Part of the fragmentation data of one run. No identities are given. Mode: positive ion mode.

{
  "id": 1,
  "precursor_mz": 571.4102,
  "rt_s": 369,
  "MZ": [81.0253, 89.0538, 99.0773, 115.1102, 117.0870, 173.1501, 174.1571, 185.1342, 214.1534, 215.1589, 231.1912, 233.1752, 243.1782, 264.2823, 272.2057, 283.1672, 312.2291, 317.1704, 328.2188, 330.1915, 337.1052, 347.2800, 365.1389, 487.3521, 493.4141, 494.4221, 569.3718, 569.4376],
  "y": [38, 14, 17, 65, 65, 100, 15, 60, 49, 12, 23, 26, 41, 12, 30, 13, 12, 32, 12, 12, 88, 14, 12, 16, 83, 20, 16, 86]
}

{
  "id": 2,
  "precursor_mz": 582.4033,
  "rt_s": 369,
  "MZ": [107.0780, 115.1114, 127.0746, 133.0792, 135.0767, 135.1123, 149.0639, 167.1412, 174.1539, 209.1552, 215.0435, 260.2341, 309.2053, 331.2127, 333.2074, 337.1016, 392.2483, 409.3571, 505.3083, 562.5830, 566.5318, 579.3765, 579.4374, 579.6724, 580.3433, 580.4214, 580.4648, 582.4010],
  "y": [2, 4, 2, 2, 3, 2, 2, 2, 3, 2, 2, 2, 3, 2, 2, 3, 2, 3, 3, 2, 2, 4, 6, 3, 3, 4, 4, 100]
}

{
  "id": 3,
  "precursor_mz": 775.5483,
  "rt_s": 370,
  "MZ": [87.0397, 101.0907, 115.0731, 117.0895, 157.1015, 157.1174, 175.1309, 186.1225, 215.1428, 233.1765, 244.1660, 273.1859, 293.2002, 302.2027, 302.7078, 331.2256, 389.2540, 429.2802, 505.3369, 563.3733, 564.3739, 612.9267, 621.4158, 661.4625, 677.4464, 679.4527, 737.4962, 773.5620],
  "y": [25, 28, 19, 55, 30, 34, 61, 59, 99, 57, 70, 100, 23, 63, 21, 43, 43, 20, 50, 19, 18, 22, 28, 21, 18, 37, 23, 39]
}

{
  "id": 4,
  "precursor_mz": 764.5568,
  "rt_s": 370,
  "MZ": [87.0411, 97.0609, 99.0758, 101.0944, 108.0829, 115.0722, 117.0874, 118.0885, 137.1039, 157.1222, 159.1341, 166.1249, 173.1174, 175.1309, 204.1493, 233.1760, 234.1754, 262.1977, 270.2288, 291.2156, 320.2371, 349.2578, 425.3074, 483.3454, 485.3322, 761.5339, 761.5832, 762.5222],
  "y": [22, 11, 28, 13, 21, 36, 36, 14, 29, 35, 27, 17, 11, 100, 53, 72, 15, 21, 11, 58, 11, 14, 11, 15, 12, 19, 14, 25]
}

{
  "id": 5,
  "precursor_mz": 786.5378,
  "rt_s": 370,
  "MZ": [186.1214, 210.0182, 210.1542, 215.1499, 337.1056, 365.1368, 366.1411, 367.1462, 389.2521, 445.2363, 447.3056, 471.3024, 471.3521, 535.3897, 563.3740, 651.0854, 679.4457, 759.3624, 782.6332, 783.5367, 783.6269, 783.8751, 784.0770, 784.2152, 784.5441, 784.6058, 784.8790, 786.5406],
  "y": [4, 2, 2, 3, 3, 11, 2, 3, 3, 3, 3, 2, 3, 2, 3, 2, 2, 2, 2, 13, 3, 13, 4, 7, 13, 4, 2, 100]
}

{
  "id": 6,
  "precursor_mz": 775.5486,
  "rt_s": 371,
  "MZ": [99.0764, 115.0722, 117.0874, 157.1181, 175.1327, 186.1238, 215.1435, 233.1787, 235.1546, 243.1581, 244.1638, 264.1825, 273.1870, 291.2214, 302.2087, 331.2260, 337.1046, 389.2564, 447.2907, 503.3157, 505.3297, 506.3395, 563.3769, 621.4171, 679.4548, 737.5000, 773.5239, 775.5551],
  "y": [18, 39, 82, 27, 50, 99, 100, 22, 17, 18, 73, 18, 77, 33, 45, 46, 25, 20, 50, 18, 31, 19, 34, 23, 38, 18, 18, 21]
}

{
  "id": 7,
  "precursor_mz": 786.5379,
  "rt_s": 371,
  "MZ": [99.0750, 117.0871, 157.0945, 175.1292, 177.1220, 186.1238, 189.1613, 215.1481, 237.1533, 273.1819, 365.1342, 411.3578, 445.2355, 450.3204, 505.3401, 617.3265, 737.4914, 776.0571, 782.5367, 782.6106, 783.0606, 783.5401, 783.6683, 783.8745, 784.0594, 784.2135, 784.5616, 786.5389],
  "y": [1, 2, 2, 3, 1, 3, 1, 3, 1, 2, 3, 1, 1, 1, 3, 1, 1, 2, 2, 2, 1, 7, 1, 4, 3, 8, 8, 100]
}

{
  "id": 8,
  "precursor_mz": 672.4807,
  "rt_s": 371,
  "MZ": [81.0266, 87.0363, 108.0826, 115.0742, 117.0885, 137.1058, 157.1179, 159.1387, 166.1216, 175.1324, 177.1201, 186.1211, 195.1458, 195.8032, 215.1497, 231.1586, 233.1769, 234.8273, 244.1677, 291.2093, 398.2734, 425.3823, 447.2937, 483.3592, 505.3304, 506.3396, 563.3750, 669.5212],
  "y": [23, 20, 59, 20, 100, 35, 16, 16, 26, 77, 15, 21, 21, 40, 19, 15, 71, 19, 20, 21, 29, 15, 18, 15, 34, 16, 19, 37]
}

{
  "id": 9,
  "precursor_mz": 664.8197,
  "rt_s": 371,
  "MZ": [87.0404, 89.0551, 99.0739, 101.0914, 108.0820, 115.0727, 117.0871, 137.1062, 157.1180, 166.1283, 173.1160, 175.1324, 176.1369, 195.1481, 233.1749, 245.1388, 262.1850, 291.2188, 365.1420, 407.3026, 423.3570, 425.3066, 483.3579, 661.3625, 661.4584, 661.9472, 662.3590, 662.4467],
  "y": [18, 9, 40, 10, 61, 25, 43, 24, 18, 19, 17, 81, 18, 11, 37, 11, 9, 18, 15, 14, 13, 9, 13, 100, 34, 17, 53, 20]
}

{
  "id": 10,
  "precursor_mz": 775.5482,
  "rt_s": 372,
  "MZ": [81.0265, 99.0762, 101.0923, 115.0708, 117.0884, 157.1010, 157.1202, 159.1361, 175.1326, 186.1221, 215.1438, 233.1758, 244.1651, 272.1759, 273.1864, 302.2072, 302.7107, 331.2275, 337.1049, 389.2537, 445.2762, 447.2947, 503.3209, 505.3367, 563.3792, 621.4161, 679.4567, 737.5086],
  "y": [24, 20, 28, 20, 62, 20, 26, 14, 64, 100, 51, 25, 65, 14, 56, 45, 25, 37, 17, 25, 16, 37, 26, 34, 29, 25, 19, 20]
}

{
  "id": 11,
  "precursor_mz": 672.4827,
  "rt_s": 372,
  "MZ": [108.0844, 117.0876, 137.1044, 166.1256, 173.1155, 175.1347, 176.1326, 186.1175, 195.1499, 196.1395, 205.1932, 215.1517, 224.1678, 233.1744, 234.8318, 235.1626, 244.1682, 253.8436, 273.1925, 317.8952, 389.2503, 425.3795, 447.2920, 505.3311, 506.3401, 541.4046, 599.4473, 619.3718],
  "y": [34, 100, 45, 51, 16, 60, 15, 33, 17, 19, 34, 27, 14, 28, 18, 15, 19, 19, 19, 15, 24, 30, 31, 18, 19, 16, 14, 15]
}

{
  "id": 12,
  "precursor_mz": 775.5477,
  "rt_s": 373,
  "MZ": [87.0405, 99.0761, 101.0910, 115.0726, 117.0883, 157.1030, 157.1179, 175.1311, 185.1149, 186.1239, 215.1435, 233.1751, 244.1654, 273.1871, 302.2097, 302.7122, 331.2261, 387.2350, 389.2548, 445.2793, 447.2952, 505.3356, 563.3766, 621.4163, 679.4604, 737.5069, 771.5220, 772.0192],
  "y": [18, 26, 36, 38, 76, 21, 31, 55, 26, 76, 100, 25, 87, 88, 40, 17, 31, 17, 30, 17, 57, 46, 25, 34, 37, 20, 18, 21]
}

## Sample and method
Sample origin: Homo sapiens
Acquired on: maXis
Clinical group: healthy
Material: skin
Dataset: DrugMetabolism
